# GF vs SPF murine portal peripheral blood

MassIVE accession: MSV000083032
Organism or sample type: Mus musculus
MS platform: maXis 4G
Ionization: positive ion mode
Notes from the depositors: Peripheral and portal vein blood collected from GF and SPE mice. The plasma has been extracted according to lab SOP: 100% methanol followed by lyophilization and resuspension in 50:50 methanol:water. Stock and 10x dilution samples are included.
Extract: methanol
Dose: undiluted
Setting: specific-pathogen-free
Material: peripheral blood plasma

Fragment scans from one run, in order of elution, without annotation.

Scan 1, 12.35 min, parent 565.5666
281.241/54; 281.296/279; 282.281/1000; 283.280/184; 299.306/212; 309.325/141; 310.310/766; 311.310/131; 327.338/71; 565.564/783

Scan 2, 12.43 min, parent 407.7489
86.097/450; 163.017/283; 184.075/569; 189.008/252; 225.044/222; 335.152/235; 337.167/1000; 339.162/358; 340.166/228; 407.751/274

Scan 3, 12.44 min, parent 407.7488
86.099/417; 125.001/429; 163.014/298; 184.074/978; 199.003/282; 203.022/289; 225.043/366; 253.074/280; 337.169/1000; 339.164/498

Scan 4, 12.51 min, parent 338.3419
83.089/120; 95.085/114; 100.076/139; 114.093/110; 126.146/84; 135.118/160; 212.203/113; 303.299/86; 321.311/170; 338.342/1000

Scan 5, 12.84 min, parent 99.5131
79.001/195; 84.947/77; 84.996/99; 88.004/667; 88.893/85; 88.987/69; 89.004/110; 97.010/1000; 98.007/492

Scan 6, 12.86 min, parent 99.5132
78.999/366; 79.996/216; 84.002/225; 88.006/1000; 89.004/300; 97.009/797; 98.007/220

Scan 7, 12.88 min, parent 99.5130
79.000/134; 79.997/77; 80.940/51; 83.088/70; 83.995/24; 88.005/1000; 89.004/143; 93.004/66; 97.010/370; 98.006/135

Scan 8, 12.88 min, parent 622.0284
184.073/40; 245.938/60; 267.938/40; 269.933/55; 274.938/44; 289.940/41; 393.964/55; 477.986/46; 540.009/130; 622.030/1000

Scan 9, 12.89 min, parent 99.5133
79.000/378; 79.993/180; 88.006/726; 89.004/305; 92.951/86; 97.011/1000; 97.107/38; 98.009/941

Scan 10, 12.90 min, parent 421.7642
86.097/202; 143.001/203; 163.016/200; 174.990/171; 184.074/1000; 189.003/314; 337.165/960; 338.168/255; 340.170/260; 421.765/235

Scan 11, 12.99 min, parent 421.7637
86.097/413; 125.001/370; 143.000/167; 163.016/671; 184.074/665; 189.008/215; 337.167/1000; 338.169/264; 339.160/364; 421.764/213

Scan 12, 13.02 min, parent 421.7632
86.098/633; 125.002/221; 163.015/570; 170.996/252; 184.074/705; 189.003/351; 225.041/234; 337.168/1000; 339.162/529; 421.767/393

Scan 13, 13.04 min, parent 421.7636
86.098/279; 163.015/198; 184.073/529; 189.004/198; 199.004/163; 203.021/152; 337.169/1000; 338.174/216; 339.163/287; 421.766/198

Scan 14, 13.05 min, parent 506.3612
121.103/198; 124.999/283; 193.044/186; 230.282/158; 263.183/166; 377.178/235; 445.180/190; 447.300/425; 504.334/227; 506.360/1000

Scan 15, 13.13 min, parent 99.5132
79.001/223; 79.998/85; 83.998/24; 88.005/610; 88.050/21; 89.002/233; 91.961/20; 97.010/1000; 98.008/625

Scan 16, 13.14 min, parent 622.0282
164.960/60; 184.072/53; 244.926/60; 267.943/62; 269.938/60; 290.930/53; 413.971/60; 540.004/119; 558.023/78; 622.030/1000

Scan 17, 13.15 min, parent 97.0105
79.001/141; 88.005/401; 97.012/1000

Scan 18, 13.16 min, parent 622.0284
124.998/46; 184.074/104; 267.941/46; 289.945/45; 331.947/43; 475.990/48; 477.988/58; 540.007/121; 558.029/43; 622.030/1000

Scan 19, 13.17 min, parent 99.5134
79.000/143; 79.998/30; 83.999/35; 88.005/580; 89.003/228; 92.950/20; 97.010/1000; 98.007/264

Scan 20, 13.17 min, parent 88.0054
86.506/1000; 87.010/308

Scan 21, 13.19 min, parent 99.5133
79.000/187; 79.999/61; 83.997/41; 88.005/662; 89.003/172; 97.011/1000; 98.008/306

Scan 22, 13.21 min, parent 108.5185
76.879/20; 77.999/30; 85.009/44; 86.886/20; 88.005/261; 89.008/95; 96.013/89; 97.011/269; 98.014/1000; 106.016/208

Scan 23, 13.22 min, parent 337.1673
99.041/228; 114.952/232; 170.994/384; 185.010/228; 201.032/237; 249.908/232; 281.102/275; 288.880/242; 335.186/265; 337.166/1000

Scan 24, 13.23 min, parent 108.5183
79.001/62; 88.005/282; 89.011/86; 95.003/42; 96.014/160; 97.011/241; 98.013/1000; 99.007/59; 100.008/49; 106.016/258

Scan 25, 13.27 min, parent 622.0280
156.988/31; 184.074/103; 208.921/25; 331.947/24; 348.089/21; 455.980/25; 476.004/23; 540.008/101; 541.022/25; 622.030/1000

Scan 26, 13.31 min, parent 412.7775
86.097/100; 124.999/77; 319.194/256; 320.200/75; 337.206/1000; 338.207/237; 339.209/64; 341.236/70; 355.217/183; 359.248/69

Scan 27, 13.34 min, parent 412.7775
86.097/139; 125.002/75; 163.017/66; 319.197/285; 320.199/60; 337.205/1000; 338.209/185; 341.236/49; 355.221/140; 412.775/134

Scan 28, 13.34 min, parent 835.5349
184.074/973; 185.077/184; 265.255/63; 502.327/91; 575.501/1000; 576.510/566; 577.515/160; 601.656/74; 831.588/85; 832.577/141

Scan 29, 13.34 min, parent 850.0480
124.999/70; 184.074/340; 185.954/64; 359.944/56; 496.166/55; 563.355/52; 732.247/52; 808.001/1000; 808.998/191; 810.007/74

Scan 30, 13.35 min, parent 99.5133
78.001/96; 79.001/197; 87.005/584; 88.006/625; 89.005/196; 90.014/54; 96.011/404; 97.011/1000; 97.032/45; 98.008/521

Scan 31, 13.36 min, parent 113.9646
81.997/106; 90.001/131; 90.949/321; 91.001/225; 99.006/274; 100.008/126; 102.010/157; 108.012/120; 111.015/118; 113.965/1000

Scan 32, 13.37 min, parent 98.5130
77.999/280; 78.999/76; 82.998/130; 83.998/53; 87.005/1000; 88.006/310; 89.965/61; 96.011/583; 96.045/52; 97.010/512

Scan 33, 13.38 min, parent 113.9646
81.996/148; 90.949/700; 91.003/81; 99.007/273; 100.005/76; 100.945/77; 102.009/148; 108.010/142; 108.960/46; 113.964/1000

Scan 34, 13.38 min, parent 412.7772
86.099/121; 125.001/80; 163.016/97; 319.195/325; 337.205/1000; 338.209/242; 341.238/73; 355.219/110; 359.249/70; 412.775/82

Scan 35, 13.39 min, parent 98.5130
78.002/159; 79.000/64; 82.997/116; 83.999/53; 86.018/39; 87.006/1000; 88.004/201; 96.010/558; 97.010/423

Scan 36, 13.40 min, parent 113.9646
84.961/50; 90.002/78; 90.949/264; 91.002/64; 99.007/102; 100.943/75; 102.011/64; 108.014/39; 108.961/56; 113.964/1000

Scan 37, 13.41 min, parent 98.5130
78.001/186; 82.996/85; 86.007/35; 87.005/1000; 87.056/25; 87.110/27; 88.005/214; 95.010/51; 96.010/783; 97.010/455

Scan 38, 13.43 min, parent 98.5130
78.000/213; 79.003/46; 82.996/37; 86.010/42; 87.005/915; 88.004/257; 88.104/27; 95.011/40; 96.010/1000; 97.011/233

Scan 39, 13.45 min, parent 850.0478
184.074/67; 227.929/78; 232.927/72; 245.935/155; 248.918/64; 451.946/61; 807.998/1000; 809.010/176; 810.000/75; 850.044/185

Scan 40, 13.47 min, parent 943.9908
275.835/148; 310.895/164; 393.836/139; 467.286/127; 680.579/120; 691.938/139; 716.079/198; 785.659/127; 803.860/151; 944.000/1000

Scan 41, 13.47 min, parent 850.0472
149.976/91; 170.930/67; 214.916/84; 300.362/67; 389.931/94; 590.669/66; 675.998/64; 808.001/1000; 809.001/126; 850.040/178

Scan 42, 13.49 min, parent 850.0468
136.075/63; 245.945/44; 299.931/67; 472.132/53; 543.964/59; 675.981/90; 808.001/1000; 809.004/126; 810.006/57; 850.043/146

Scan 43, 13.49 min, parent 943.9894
214.917/199; 232.923/182; 487.677/135; 677.193/135; 700.160/128; 898.401/147; 916.982/138; 922.474/123; 934.685/130; 943.997/1000

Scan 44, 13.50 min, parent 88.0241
77.000/60; 78.000/1000; 81.939/92; 81.999/61; 82.998/95; 86.008/455; 86.029/78; 88.024/86

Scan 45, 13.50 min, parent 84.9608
82.516/65; 84.961/1000

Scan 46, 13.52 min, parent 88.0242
77.999/392; 79.942/49; 82.997/247; 86.008/1000; 88.023/29

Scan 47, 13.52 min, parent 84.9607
82.018/67; 84.961/1000

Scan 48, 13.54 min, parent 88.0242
77.999/1000; 79.015/164; 82.001/133; 83.000/108; 85.006/164; 86.008/692; 88.024/590

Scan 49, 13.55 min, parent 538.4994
150.966/108; 247.934/136; 466.234/115; 480.494/111; 492.928/109; 498.491/694; 498.992/145; 507.500/1000; 509.998/147; 516.484/157

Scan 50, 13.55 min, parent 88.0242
77.003/479; 78.001/896; 81.938/160; 84.975/160; 86.007/1000

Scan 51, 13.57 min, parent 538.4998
250.945/71; 306.974/60; 390.665/74; 395.480/74; 433.940/130; 498.494/580; 498.998/63; 507.498/1000; 507.996/103; 516.512/82

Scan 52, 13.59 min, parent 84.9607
77.004/74; 84.962/1000

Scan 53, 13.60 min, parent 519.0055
237.833/244; 250.942/285; 326.394/235; 357.100/231; 398.280/244; 448.797/240; 451.488/353; 480.501/249; 498.492/502; 507.504/1000

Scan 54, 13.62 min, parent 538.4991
95.012/166; 312.799/102; 321.931/106; 428.924/95; 460.826/97; 498.490/519; 507.496/1000; 509.995/126; 516.498/120; 519.007/97

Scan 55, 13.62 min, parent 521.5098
229.919/261; 256.968/187; 320.302/212; 451.496/223; 498.501/1000; 498.685/205; 498.999/530; 499.493/353; 507.500/915; 508.007/244

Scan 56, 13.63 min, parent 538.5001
175.992/191; 197.869/92; 395.480/140; 453.943/92; 454.009/105; 489.479/142; 498.490/802; 498.991/305; 507.497/1000; 507.997/102

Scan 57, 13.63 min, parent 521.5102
371.332/143; 392.263/143; 395.470/124; 455.914/127; 456.268/149; 498.494/1000; 498.977/176; 507.450/211; 507.498/908; 507.989/330

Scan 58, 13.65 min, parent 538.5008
95.010/107; 395.477/130; 404.488/82; 453.948/100; 489.480/91; 498.490/819; 499.000/100; 507.494/1000; 508.009/168; 519.003/126

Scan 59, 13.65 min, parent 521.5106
229.933/124; 440.313/124; 446.354/137; 446.467/133; 451.484/144; 480.499/121; 498.489/448; 498.995/160; 507.495/1000; 516.499/144

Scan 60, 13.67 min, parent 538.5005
175.992/111; 229.920/85; 342.158/95; 460.930/91; 498.489/424; 499.004/127; 507.498/1000; 507.996/144; 510.010/86; 519.510/149

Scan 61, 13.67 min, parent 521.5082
362.919/137; 433.980/132; 437.831/132; 442.478/194; 454.932/148; 480.478/159; 498.499/431; 499.000/256; 507.494/1000; 509.998/156

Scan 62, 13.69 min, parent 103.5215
79.019/271; 80.033/108; 81.024/99; 88.025/1000; 89.025/135; 90.020/234; 97.030/466; 98.029/99; 99.025/256; 101.030/104

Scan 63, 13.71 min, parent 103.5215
79.022/604; 80.022/218; 84.944/159; 85.960/150; 88.023/1000; 88.070/155; 89.022/182; 90.020/345; 91.028/168; 97.031/232

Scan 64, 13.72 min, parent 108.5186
75.010/47; 78.000/240; 82.997/90; 86.006/190; 87.005/1000; 88.024/47; 95.013/66; 96.010/579; 99.949/49; 105.013/185

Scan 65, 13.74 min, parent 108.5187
78.000/61; 79.000/32; 85.007/34; 86.007/90; 87.005/1000; 88.004/34; 90.950/50; 95.013/80; 96.010/559; 97.000/65

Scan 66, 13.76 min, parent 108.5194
77.001/130; 77.999/283; 81.941/55; 82.998/66; 86.007/141; 87.005/1000; 93.023/84; 95.013/76; 96.010/645; 99.949/169

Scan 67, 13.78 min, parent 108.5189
78.000/313; 81.938/59; 86.009/162; 87.005/1000; 90.947/63; 95.012/239; 96.010/365; 97.006/45; 97.030/46; 105.016/90

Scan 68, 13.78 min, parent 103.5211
79.017/364; 80.017/256; 81.016/123; 87.045/117; 88.023/1000; 90.022/117; 91.005/177; 97.008/117; 97.026/456; 98.034/155

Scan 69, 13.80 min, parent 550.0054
115.960/744; 248.919/146; 335.849/157; 450.283/151; 470.979/256; 508.987/261; 519.503/353; 526.992/1000; 527.492/305; 527.994/796

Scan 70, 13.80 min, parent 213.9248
84.961/263; 125.988/1000; 131.932/554; 143.996/594; 149.940/187; 151.938/126; 162.011/237; 162.982/145; 172.962/213; 193.005/139

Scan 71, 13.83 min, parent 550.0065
115.961/293; 117.963/117; 133.969/156; 506.251/82; 519.002/84; 526.992/1000; 527.506/130; 527.992/117; 536.995/179; 538.512/100

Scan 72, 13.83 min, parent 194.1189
83.932/181; 107.088/165; 116.959/165; 128.955/181; 135.046/358; 138.075/202; 152.964/169; 164.983/271; 170.968/206; 194.118/1000

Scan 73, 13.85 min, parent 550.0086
115.961/399; 133.971/232; 453.946/204; 525.986/212; 526.493/185; 526.994/1000; 527.490/308; 528.502/130; 536.996/226; 537.994/156

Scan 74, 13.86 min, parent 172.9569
84.961/283; 88.017/126; 104.012/198; 112.953/128; 131.931/861; 132.003/209; 148.977/371; 149.940/658; 150.015/1000; 171.037/137

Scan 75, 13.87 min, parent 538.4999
229.922/160; 310.288/160; 391.277/183; 451.490/183; 498.490/1000; 498.690/135; 498.997/153; 507.496/972; 508.001/332; 519.005/220

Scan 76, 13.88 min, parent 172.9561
84.962/237; 125.964/146; 130.967/206; 131.931/780; 132.006/200; 143.995/139; 148.976/269; 149.943/1000; 150.016/339; 154.968/133

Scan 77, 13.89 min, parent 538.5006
150.974/158; 223.870/222; 255.859/158; 401.388/154; 464.302/164; 484.951/206; 498.496/987; 498.683/183; 507.499/1000; 507.996/177

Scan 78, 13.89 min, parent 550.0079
115.960/458; 133.968/139; 229.923/130; 470.994/188; 480.981/122; 526.003/148; 526.505/248; 526.992/1000; 528.002/243; 536.989/126

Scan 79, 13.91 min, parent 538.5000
245.011/115; 283.782/137; 394.481/168; 407.954/129; 425.433/112; 461.524/151; 475.864/123; 498.504/423; 499.893/120; 507.496/1000

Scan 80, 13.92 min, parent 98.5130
77.999/96; 82.999/60; 86.006/39; 87.006/1000; 88.008/25; 90.948/28; 96.009/581; 97.011/122

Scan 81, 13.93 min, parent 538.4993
223.837/185; 229.926/272; 334.847/166; 339.938/180; 375.745/146; 454.343/174; 498.487/1000; 507.501/458; 507.982/228; 510.003/149

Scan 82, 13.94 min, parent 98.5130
77.999/75; 79.018/63; 87.005/1000; 88.006/35; 88.094/42; 89.009/59; 90.011/40; 95.019/42; 96.009/675; 97.012/50

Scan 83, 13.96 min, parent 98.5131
78.000/65; 82.996/150; 86.005/154; 87.005/1000; 87.070/85; 88.005/76; 88.024/31; 96.011/765; 97.011/185

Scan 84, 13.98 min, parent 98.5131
78.000/254; 78.999/21; 82.997/82; 87.005/1000; 88.025/90; 90.947/44; 92.871/22; 96.011/722

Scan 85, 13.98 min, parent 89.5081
77.000/50; 78.000/191; 85.993/20; 86.007/60; 87.005/1000; 88.005/84

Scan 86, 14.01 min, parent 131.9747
86.098/454; 88.007/192; 90.905/627; 91.951/174; 99.015/255; 104.008/344; 113.964/1000; 121.969/433; 122.020/610; 131.977/493

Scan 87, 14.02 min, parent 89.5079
78.000/104; 82.996/53; 87.005/1000

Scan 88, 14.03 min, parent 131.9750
80.993/128; 86.099/296; 88.015/205; 90.903/644; 104.012/168; 109.019/158; 112.023/207; 113.964/1000; 122.021/228; 131.973/514

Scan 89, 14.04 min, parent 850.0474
154.999/50; 236.961/40; 245.938/107; 299.924/38; 319.926/48; 543.953/40; 675.977/99; 808.000/1000; 809.004/174; 810.000/66

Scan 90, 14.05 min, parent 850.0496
175.987/68; 245.936/46; 246.925/81; 248.914/38; 359.945/46; 370.976/40; 675.966/61; 808.000/1000; 809.008/162; 850.053/117

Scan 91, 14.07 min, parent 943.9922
149.014/63; 259.929/66; 320.844/73; 409.020/63; 524.088/116; 637.711/72; 711.449/72; 801.453/66; 922.047/66; 944.000/1000

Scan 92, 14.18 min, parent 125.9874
81.071/67; 84.015/65; 84.960/1000; 99.044/50; 101.032/53; 102.972/53; 110.976/59; 114.031/67; 118.972/65; 121.002/71

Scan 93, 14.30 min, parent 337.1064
196.918/88; 222.012/91; 231.028/114; 248.898/91; 263.985/117; 269.139/104; 275.938/109; 293.176/106; 327.912/91; 337.106/1000

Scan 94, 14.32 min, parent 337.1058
102.947/138; 126.987/135; 202.898/127; 219.932/225; 258.855/193; 280.166/160; 282.984/142; 306.857/124; 316.859/138; 337.108/1000

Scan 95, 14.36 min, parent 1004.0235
83.024/37; 84.082/116; 189.968/37; 545.353/37; 649.079/42; 858.661/38; 918.043/42; 943.994/1000; 945.004/157; 945.987/70

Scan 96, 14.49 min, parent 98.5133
87.005/870; 88.006/216; 90.949/261; 96.010/1000

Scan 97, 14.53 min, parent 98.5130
77.998/443; 80.964/44; 86.009/128; 87.006/963; 96.009/1000

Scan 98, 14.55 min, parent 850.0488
212.918/47; 227.926/68; 245.936/39; 248.916/56; 675.985/40; 695.983/34; 807.999/1000; 809.000/257; 810.010/44; 850.056/108

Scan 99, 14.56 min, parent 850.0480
182.972/54; 232.923/65; 299.929/99; 319.936/90; 451.973/78; 543.967/71; 675.978/82; 808.005/1000; 808.998/207; 850.051/221

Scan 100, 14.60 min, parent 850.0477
227.926/95; 243.941/41; 245.935/54; 319.933/48; 431.945/63; 451.948/45; 675.974/47; 808.000/1000; 809.003/129; 850.051/114

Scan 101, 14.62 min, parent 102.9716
79.019/490; 79.063/23; 84.959/91; 85.028/68; 87.046/66; 88.024/892; 91.031/97; 97.030/1000

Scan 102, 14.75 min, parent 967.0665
321.934/87; 375.903/100; 498.852/85; 543.965/89; 565.954/94; 677.973/172; 753.657/83; 789.992/144; 922.006/1000; 923.019/96

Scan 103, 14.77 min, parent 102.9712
75.026/44; 79.019/409; 84.958/258; 88.024/1000; 88.092/29; 89.023/72; 97.028/199; 99.024/21

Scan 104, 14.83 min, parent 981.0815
80.947/152; 232.925/186; 362.923/172; 449.420/128; 590.721/121; 729.987/155; 892.943/128; 922.004/1000; 923.016/328; 924.006/159

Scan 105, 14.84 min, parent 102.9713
79.019/1000; 84.961/271; 87.997/69; 88.024/860; 89.027/104; 90.021/101; 96.997/24; 97.030/378

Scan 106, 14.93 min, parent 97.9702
80.945/378; 95.517/1000

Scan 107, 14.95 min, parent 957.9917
132.006/104; 259.941/79; 320.922/92; 321.931/92; 357.920/98; 610.664/79; 713.947/142; 826.904/95; 955.988/146; 957.994/1000
